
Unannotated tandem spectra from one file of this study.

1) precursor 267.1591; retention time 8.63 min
mz = [185.133, 231.139, 143.077, 249.149, 203.143, 175.079, 189.092, 129.068, 157.089, 213.128, 267.160, 186.137, 195.118, 147.081, 128.062, 161.056, 161.095, 117.063, 105.070, 145.096, 159.120, 119.084, 131.081, 163.063, 232.141, 133.084, 250.154, 144.088];
rel_int = [999, 545, 425, 412, 366, 300, 291, 255, 223, 185, 184, 178, 175, 166, 166, 152, 152, 124, 121, 121, 116, 105, 100, 97, 95, 91, 76, 73];
